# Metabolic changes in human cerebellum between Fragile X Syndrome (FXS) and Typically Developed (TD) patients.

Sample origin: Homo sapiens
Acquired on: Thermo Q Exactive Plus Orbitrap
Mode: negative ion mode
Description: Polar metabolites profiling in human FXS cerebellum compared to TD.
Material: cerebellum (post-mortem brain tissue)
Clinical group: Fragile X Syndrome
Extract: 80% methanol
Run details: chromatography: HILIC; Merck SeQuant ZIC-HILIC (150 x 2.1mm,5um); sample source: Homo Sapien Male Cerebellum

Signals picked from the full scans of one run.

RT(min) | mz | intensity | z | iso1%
6.55 | 187.097 | 8.9e4 | - | -
6.55 | 122.966 | 4.2e4 | - | -
6.55 | 252.921 | 3.9e4 | - | -
6.55 | 166.956 | 2.1e4 | - | -
6.55 | 174.977 | 2.0e4 | - | -
6.57 | 188.939 | 2.3e4 | - | -
6.57 | 228.932 | 2.0e4 | - | -
6.60 | 145.051 | 2.0e5 | - | -
6.60 | 91.029 | 9.9e4 | - | -
6.60 | 148.051 | 9.6e4 | - | -
6.60 | 136.050 | 9.0e4 | - | -
6.60 | 131.035 | 8.1e4 | - | -
6.60 | 122.035 | 7.9e4 | - | -
6.60 | 163.062 | 7.7e4 | - | -
6.60 | 150.066 | 7.4e4 | - | -
6.60 | 133.051 | 7.3e4 | - | -
6.60 | 130.040 | 7.2e4 | - | -
6.60 | 186.078 | 6.7e4 | - | -
6.60 | 118.040 | 6.3e4 | - | -
6.60 | 134.035 | 6.2e4 | - | -
6.60 | 121.051 | 5.6e4 | - | -
6.60 | 175.062 | 5.5e4 | - | -
6.60 | 124.051 | 5.4e4 | - | -
6.60 | 147.067 | 5.3e4 | - | -
6.60 | 189.077 | 5.2e4 | - | -
6.60 | 162.066 | 5.0e4 | - | -
6.60 | 107.024 | 4.7e4 | - | -
6.60 | 95.024 | 4.6e4 | - | -
6.60 | 177.077 | 4.4e4 | - | -
6.60 | 198.078 | 4.2e4 | - | -
6.60 | 110.035 | 2.7e4 | - | -
6.60 | 166.061 | 2.4e4 | - | -
6.60 | 113.034 | 2.3e4 | - | -
6.60 | 174.905 | 2.3e4 | - | -
6.60 | 228.089 | 2.2e4 | - | -
6.60 | 218.969 | 2.1e4 | - | -
6.62 | 90.922 | 1.4e5 | - | -
6.62 | 114.055 | 1.1e5 | - | -
6.62 | 204.913 | 3.4e4 | - | -
6.62 | 173.117 | 3.2e4 | - | -
6.62 | 172.105 | 2.6e4 | - | -
6.62 | 100.003 | 2.3e4 | - | -
6.62 | 141.055 | 2.0e4 | - | -
6.62 | 282.085 | 1.4e5 | - | -
6.64 | 160.948 | 3.7e4 | - | -
6.64 | 240.887 | 2.4e4 | - | -
6.64 | 784.151 | 1.9e4 | - | -
6.67 | 84.008 | 2.0e5 | - | -
6.67 | 143.915 | 1.6e5 | - | -
6.67 | 99.925 | 1.1e5 | - | -
6.67 | 116.930 | 9.1e4 | - | -
6.67 | 162.959 | 3.1e4 | - | -
6.67 | 138.019 | 2.0e4 | - | -
6.69 | 164.954 | 2.0e4 | - | -
6.72 | 143.034 | 2.5e4 | - | -
6.72 | 124.000 | 2.2e4 | - | -
6.72 | 242.052 | 2.1e4 | - | -
6.74 | 285.039 | 2.8e4 | - | -
6.77 | 269.024 | 2.7e4 | - | -
6.77 | 106.917 | 2.4e4 | - | -
6.77 | 125.034 | 1.9e4 | - | -
6.79 | 133.991 | 1.8e5 | - | -
6.79 | 231.976 | 3.4e4 | - | -
6.79 | 187.986 | 2.5e4 | - | -
6.79 | 273.077 | 2.3e4 | - | -
6.81 | 179.055 | 8.0e4 | - | -
6.81 | 245.114 | 4.8e4 | 1 | 19
6.81 | 297.977 | 4.5e4 | 1 | 10
6.81 | 297.987 | 4.2e4 | - | -
6.81 | 196.903 | 3.6e4 | - | -
6.81 | 258.015 | 3.1e4 | - | -
6.81 | 265.044 | 2.7e4 | - | -
6.81 | 127.039 | 2.5e4 | - | -
6.81 | 219.991 | 2.5e4 | - | -
6.84 | 202.048 | 2.0e5 | 1 | 12
6.84 | 195.905 | 1.2e5 | - | -
6.84 | 234.872 | 1.1e5 | - | -
6.84 | 105.018 | 1.1e5 | - | -
6.84 | 91.029 | 6.9e4 | - | -
6.84 | 218.022 | 5.6e4 | - | -
6.84 | 319.984 | 3.8e4 | 1 | 9
6.84 | 383.123 | 3.8e4 | 1 | 19
6.84 | 163.039 | 2.8e4 | - | -
6.84 | 279.992 | 2.8e4 | - | -
6.84 | 417.061 | 2.4e4 | - | -
6.84 | 173.042 | 2.3e4 | - | -
6.84 | 101.034 | 2.3e4 | - | -
6.84 | 351.050 | 2.3e4 | - | -
6.84 | 214.056 | 2.2e4 | - | -
6.84 | 299.982 | 2.0e4 | - | -
6.84 | 123.019 | 2.0e4 | - | -
6.84 | 250.986 | 1.7e5 | - | -
6.84 | 391.155 | 5.9e4 | 1 | 21
6.84 | 236.002 | 5.2e4 | - | -
6.86 | 239.871 | 8.2e4 | - | -
6.86 | 253.997 | 5.7e4 | 1 | 15
6.86 | 149.044 | 4.1e4 | - | -
6.86 | 217.991 | 2.9e4 | - | -
6.86 | 233.984 | 2.5e4 | - | -
6.86 | 405.105 | 2.3e4 | 1 | 23
6.86 | 170.081 | 2.1e4 | - | -
6.89 | 242.041 | 5.2e4 | 1 | 16
6.89 | 140.071 | 4.8e4 | - | -
6.89 | 319.969 | 2.7e4 | - | -
6.89 | 147.027 | 2.4e4 | - | -
6.89 | 93.000 | 2.0e4 | - | -
6.89 | 255.019 | 2.0e4 | - | -
6.89 | 413.137 | 2.0e4 | - | -
6.91 | 192.911 | 4.6e4 | - | -
6.91 | 116.923 | 3.6e4 | - | -
6.91 | 226.996 | 2.3e4 | - | -
6.94 | 138.909 | 6.0e4 | - | -
6.94 | 190.035 | 2.0e4 | - | -
6.94 | 283.069 | 3.8e4 | 1 | 10
6.96 | 175.072 | 3.7e4 | - | -
6.96 | 213.149 | 2.7e4 | - | -
6.96 | 116.034 | 2.0e4 | - | -
6.98 | 116.930 | 7.9e4 | - | -
6.98 | 228.099 | 2.9e4 | - | -
6.98 | 216.099 | 2.4e4 | - | -
6.98 | 138.019 | 2.0e4 | - | -
7.01 | 100.984 | 1.5e5 | - | -
7.01 | 225.089 | 2.1e4 | - | -
7.01 | 152.071 | 2.0e4 | - | -
7.03 | 200.895 | 4.9e4 | - | -
7.03 | 109.941 | 2.4e4 | - | -
7.03 | 124.000 | 2.3e4 | - | -
7.03 | 141.055 | 2.0e4 | - | -
7.06 | 250.037 | 2.9e4 | - | -
7.06 | 190.848 | 2.1e4 | - | -
7.06 | 280.870 | 2.0e4 | - | -
7.06 | 338.019 | 2.0e4 | - | -
7.08 | 115.039 | 1.2e5 | - | -
7.08 | 283.078 | 1.0e5 | 1 | 11
7.08 | 124.050 | 4.3e4 | - | -
7.08 | 108.019 | 3.0e4 | - | -
7.08 | 132.029 | 2.7e4 | - | -
7.08 | 97.039 | 2.7e4 | - | -
7.08 | 113.034 | 2.5e4 | - | -
7.08 | 144.915 | 2.3e4 | - | -
7.08 | 166.061 | 2.1e4 | - | -
7.08 | 138.940 | 2.1e4 | - | -
7.11 | 132.056 | 2.0e5 | - | -
7.11 | 148.051 | 1.1e5 | - | -
7.11 | 136.050 | 7.4e4 | - | -
7.11 | 130.040 | 7.1e4 | - | -
7.11 | 134.035 | 7.1e4 | - | -
7.11 | 186.078 | 6.5e4 | - | -
7.11 | 105.045 | 4.8e4 | - | -
7.11 | 122.035 | 4.7e4 | - | -
7.11 | 138.066 | 3.6e4 | - | -
7.11 | 184.062 | 3.3e4 | - | -
7.11 | 111.055 | 2.8e4 | - | -
7.11 | 160.051 | 2.4e4 | - | -
7.11 | 187.061 | 2.3e4 | - | -
7.11 | 146.071 | 2.2e4 | - | -
7.13 | 101.060 | 1.3e5 | - | -
7.13 | 120.065 | 1.1e5 | - | -
7.13 | 217.952 | 2.9e4 | - | -
7.13 | 205.082 | 2.4e4 | - | -
7.13 | 246.110 | 2.1e4 | - | -
7.13 | 174.905 | 2.1e4 | - | -
7.13 | 178.933 | 1.9e4 | - | -
7.15 | 133.991 | 1.4e5 | - | -
7.15 | 220.007 | 4.8e4 | - | -
7.15 | 144.974 | 3.7e4 | - | -
7.15 | 116.923 | 3.5e4 | - | -
7.15 | 194.876 | 2.4e4 | - | -
7.15 | 183.138 | 2.3e4 | - | -
7.18 | 145.051 | 1.6e5 | - | -
7.18 | 118.926 | 1.4e5 | - | -
7.18 | 163.062 | 9.9e4 | - | -
7.18 | 222.098 | 7.9e4 | - | -
7.18 | 131.035 | 7.5e4 | - | -
7.18 | 157.051 | 7.4e4 | - | -
7.18 | 234.955 | 4.3e4 | - | -
7.18 | 173.046 | 3.0e4 | - | -
7.18 | 199.097 | 2.6e4 | - | -
7.18 | 166.956 | 2.4e4 | - | -
7.18 | 302.022 | 2.4e4 | - | -
7.20 | 383.115 | 1.7e5 | - | -
7.20 | 92.928 | 1.4e5 | - | -
7.20 | 240.888 | 3.1e4 | - | -
7.20 | 278.982 | 2.8e4 | - | -
7.20 | 190.035 | 2.4e4 | - | -
7.20 | 189.003 | 2.1e4 | - | -
7.23 | 171.077 | 4.3e4 | - | -
7.23 | 214.898 | 3.5e4 | - | -
7.23 | 242.052 | 3.5e4 | - | -
7.23 | 74.992 | 2.8e4 | - | -
7.23 | 256.862 | 2.4e4 | - | -
7.23 | 200.173 | 2.1e4 | - | -
7.25 | 266.947 | 1.3e5 | - | -
7.25 | 91.029 | 5.2e4 | - | -
7.25 | 216.869 | 3.3e4 | - | -
7.25 | 94.029 | 2.5e4 | - | -
7.25 | 384.118 | 2.0e4 | - | -
7.28 | 129.055 | 1.2e5 | - | -
7.28 | 90.922 | 1.2e5 | - | -
7.28 | 166.012 | 5.2e4 | - | -
7.28 | 116.932 | 3.4e4 | - | -
7.28 | 162.959 | 3.4e4 | - | -
7.28 | 182.864 | 3.2e4 | - | -
7.28 | 97.028 | 3.0e4 | - | -
7.28 | 213.149 | 2.6e4 | - | -
7.28 | 143.034 | 2.5e4 | - | -
7.28 | 164.038 | 2.1e4 | - | -
7.28 | 101.034 | 1.9e4 | - | -
7.30 | 116.931 | 3.3e4 | - | -
7.30 | 116.923 | 3.2e4 | - | -
7.30 | 196.903 | 2.6e4 | - | -
7.30 | 182.031 | 2.3e4 | - | -
7.30 | 202.890 | 2.3e4 | - | -
7.30 | 228.932 | 2.0e4 | - | -
7.33 | 134.922 | 8.5e4 | - | -
7.33 | 204.913 | 3.6e4 | - | -
7.33 | 188.939 | 3.1e4 | - | -
7.33 | 211.001 | 2.5e4 | - | -
7.33 | 183.138 | 2.4e4 | - | -
7.33 | 308.956 | 2.1e4 | - | -
7.35 | 122.032 | 2.5e4 | - | -
7.35 | 168.910 | 2.0e4 | - | -
7.37 | 244.875 | 2.2e4 | - | -
7.37 | 193.942 | 2.2e4 | - | -
7.37 | 137.035 | 2.1e4 | - | -
7.40 | 344.969 | 5.2e4 | 1 | 14
7.40 | 267.025 | 3.8e4 | - | -
7.40 | 116.932 | 3.3e4 | - | -
7.40 | 99.044 | 2.6e4 | - | -
7.40 | 183.102 | 2.2e4 | - | -
7.40 | 244.167 | 2.0e4 | - | -
7.42 | 98.966 | 9.5e4 | - | -
7.42 | 178.843 | 4.0e4 | - | -
7.42 | 180.841 | 3.6e4 | - | -
7.42 | 80.915 | 3.0e4 | - | -
7.42 | 78.918 | 2.6e4 | - | -
7.42 | 331.555 | 2.1e4 | - | -
7.42 | 170.082 | 2.0e4 | - | -
7.45 | 119.946 | 6.9e4 | - | -
7.45 | 136.897 | 5.4e4 | - | -
7.45 | 252.055 | 5.0e4 | - | -
7.45 | 110.024 | 2.8e4 | - | -
7.45 | 116.923 | 2.6e4 | - | -
7.45 | 172.105 | 2.4e4 | - | -
7.45 | 187.061 | 2.2e4 | - | -
7.45 | 417.083 | 2.1e4 | - | -
7.45 | 114.055 | 2.0e4 | - | -
7.45 | 106.917 | 2.0e4 | - | -
7.45 | 74.989 | 1.9e4 | - | -
7.47 | 664.119 | 1.3e5 | 1 | 28
7.47 | 155.070 | 2.8e4 | - | -
7.47 | 150.001 | 2.0e4 | - | -
7.50 | 248.054 | 3.3e4 | - | -
7.50 | 338.795 | 3.1e4 | - | -
7.50 | 121.943 | 2.4e4 | - | -
7.50 | 208.824 | 2.3e4 | - | -
7.50 | 111.044 | 2.2e4 | - | -
7.50 | 234.820 | 4.2e4 | - | -
7.52 | 157.862 | 6.7e4 | - | -
7.52 | 146.862 | 5.3e4 | - | -
7.52 | 178.858 | 4.3e4 | - | -
7.52 | 144.875 | 3.3e4 | - | -
7.52 | 224.013 | 3.3e4 | - | -
7.52 | 215.032 | 3.1e4 | - | -
7.52 | 173.008 | 2.8e4 | - | -
7.52 | 176.858 | 2.4e4 | - | -
7.52 | 192.854 | 2.4e4 | - | -
7.52 | 226.825 | 2.0e4 | - | -
7.52 | 246.057 | 8.5e4 | - | -
7.52 | 315.855 | 5.9e4 | 1 | 25
7.52 | 380.881 | 2.7e4 | 1 | 14
7.54 | 197.807 | 1.6e5 | - | -
7.54 | 162.841 | 1.5e5 | - | -
7.54 | 174.839 | 1.5e5 | - | -
7.54 | 172.842 | 1.5e5 | - | -
7.54 | 343.886 | 1.4e5 | 1 | 26
7.54 | 138.889 | 1.3e5 | - | -
7.54 | 164.839 | 1.3e5 | - | -
7.54 | 195.810 | 1.1e5 | - | -
7.54 | 167.833 | 9.0e4 | - | -
7.54 | 94.924 | 8.5e4 | - | -
7.54 | 144.865 | 7.7e4 | - | -
7.54 | 200.806 | 7.6e4 | - | -
7.54 | 154.868 | 7.2e4 | - | -
7.54 | 253.794 | 6.4e4 | - | -
7.54 | 189.861 | 6.3e4 | - | -
7.54 | 198.808 | 6.0e4 | - | -
7.54 | 270.797 | 5.6e4 | 1 | 25
7.54 | 247.040 | 5.5e4 | 1 | 15
7.54 | 163.061 | 5.5e4 | - | -
7.54 | 180.859 | 5.4e4 | - | -
7.54 | 166.834 | 4.9e4 | - | -
7.54 | 108.898 | 4.7e4 | - | -
7.54 | 177.859 | 4.6e4 | - | -
7.54 | 191.858 | 4.5e4 | - | -
7.54 | 156.865 | 4.5e4 | - | -
7.54 | 91.029 | 4.0e4 | - | -
7.54 | 176.836 | 4.0e4 | - | -
7.54 | 174.860 | 3.9e4 | - | -
7.54 | 202.803 | 3.9e4 | - | -
7.54 | 151.873 | 3.3e4 | - | -
7.54 | 74.961 | 3.1e4 | - | -
7.54 | 208.985 | 2.4e4 | - | -
7.54 | 145.061 | 2.3e4 | - | -
7.54 | 186.114 | 2.2e4 | - | -
7.54 | 347.880 | 2.2e4 | - | -
7.54 | 168.831 | 2.1e4 | - | -
7.54 | 179.859 | 2.1e4 | - | -
7.54 | 193.854 | 1.9e4 | - | -
7.55 | 257.819 | 1.9e4 | 1 | 18
7.57 | 87.044 | 1.2e5 | - | -
7.57 | 199.804 | 8.3e4 | - | -
7.57 | 126.899 | 5.5e4 | - | -
7.57 | 174.886 | 4.8e4 | - | -
7.57 | 255.791 | 4.4e4 | - | -
7.57 | 239.030 | 3.1e4 | - | -
7.57 | 226.012 | 3.0e4 | - | -
7.57 | 182.861 | 2.9e4 | - | -
7.57 | 209.066 | 2.7e4 | - | -
7.57 | 272.768 | 2.0e4 | - | -
7.57 | 105.045 | 1.9e4 | - | -
7.57 | 272.968 | 1.9e4 | - | -
7.59 | 107.035 | 1.5e5 | - | -
7.59 | 148.051 | 6.2e4 | - | -
7.59 | 186.078 | 4.5e4 | - | -
7.59 | 92.024 | 4.4e4 | - | -
7.59 | 203.053 | 3.7e4 | - | -
7.59 | 130.040 | 3.6e4 | - | -
7.59 | 169.086 | 3.1e4 | - | -
7.59 | 122.024 | 2.8e4 | - | -
7.59 | 169.833 | 2.4e4 | - | -
7.59 | 255.822 | 2.2e4 | - | -
7.59 | 177.077 | 2.0e4 | - | -
7.62 | 190.858 | 6.6e4 | - | -
7.62 | 148.891 | 3.0e4 | - | -
7.62 | 134.908 | 2.4e4 | - | -
7.62 | 119.034 | 2.2e4 | - | -
7.62 | 196.868 | 1.9e4 | - | -
7.64 | 232.094 | 2.2e4 | - | -
7.67 | 290.088 | 1.0e5 | 1 | 11
7.67 | 244.067 | 3.0e4 | - | -
7.67 | 162.959 | 2.8e4 | - | -
7.67 | 147.028 | 2.3e4 | - | -
7.67 | 256.861 | 2.1e4 | - | -
7.67 | 275.054 | 1.9e4 | - | -
7.69 | 92.928 | 1.3e5 | - | -
7.69 | 122.035 | 3.8e4 | - | -
7.69 | 216.869 | 2.9e4 | - | -
7.69 | 74.992 | 2.8e4 | - | -
7.69 | 166.956 | 2.5e4 | - | -
7.69 | 194.876 | 2.2e4 | - | -
7.70 | 240.887 | 3.1e4 | - | -
7.70 | 245.125 | 3.0e4 | - | -
7.72 | 138.909 | 5.4e4 | - | -
7.72 | 204.913 | 4.1e4 | - | -
7.72 | 200.895 | 4.0e4 | - | -
7.72 | 280.997 | 3.4e4 | - | -
7.72 | 172.142 | 2.4e4 | - | -
7.72 | 164.954 | 2.4e4 | - | -
7.72 | 188.939 | 2.3e4 | - | -
7.72 | 94.029 | 2.3e4 | - | -
7.72 | 182.864 | 2.2e4 | - | -
7.72 | 256.086 | 1.9e4 | - | -
7.74 | 134.912 | 6.6e4 | - | -
7.74 | 272.062 | 6.4e4 | - | -
7.74 | 152.071 | 2.5e4 | - | -
7.74 | 161.056 | 2.2e4 | - | -
7.74 | 136.996 | 2.1e4 | - | -
7.74 | 189.087 | 2.0e4 | - | -
7.74 | 228.932 | 1.9e4 | - | -
7.76 | 192.911 | 4.1e4 | - | -
7.76 | 122.966 | 3.9e4 | - | -
7.76 | 136.918 | 3.8e4 | - | -
7.76 | 116.932 | 3.1e4 | - | -
7.76 | 74.989 | 1.9e4 | - | -
7.79 | 240.871 | 1.9e5 | - | -
7.79 | 325.089 | 6.3e4 | - | -
7.79 | 158.042 | 3.3e4 | - | -
7.79 | 257.953 | 2.9e4 | - | -
7.79 | 143.034 | 2.9e4 | - | -
7.79 | 330.081 | 2.9e4 | - | -
7.79 | 106.917 | 2.8e4 | - | -
7.79 | 291.907 | 2.4e4 | - | -
7.79 | 214.898 | 2.4e4 | - | -
7.79 | 408.024 | 1.9e4 | - | -
7.81 | 100.984 | 1.7e5 | - | -
7.81 | 195.905 | 1.2e5 | - | -
7.81 | 191.980 | 1.1e5 | - | -
7.81 | 196.903 | 3.5e4 | - | -
7.81 | 308.956 | 3.3e4 | - | -
7.81 | 147.029 | 3.2e4 | - | -
7.81 | 94.925 | 2.6e4 | - | -
7.81 | 288.930 | 2.5e4 | - | -
7.81 | 109.941 | 2.4e4 | - | -
7.81 | 235.961 | 2.4e4 | - | -
7.81 | 182.854 | 2.3e4 | - | -
7.81 | 257.969 | 2.1e4 | - | -
7.81 | 272.884 | 2.0e4 | - | -
7.82 | 315.011 | 2.6e4 | - | -
7.84 | 107.035 | 1.7e5 | - | -
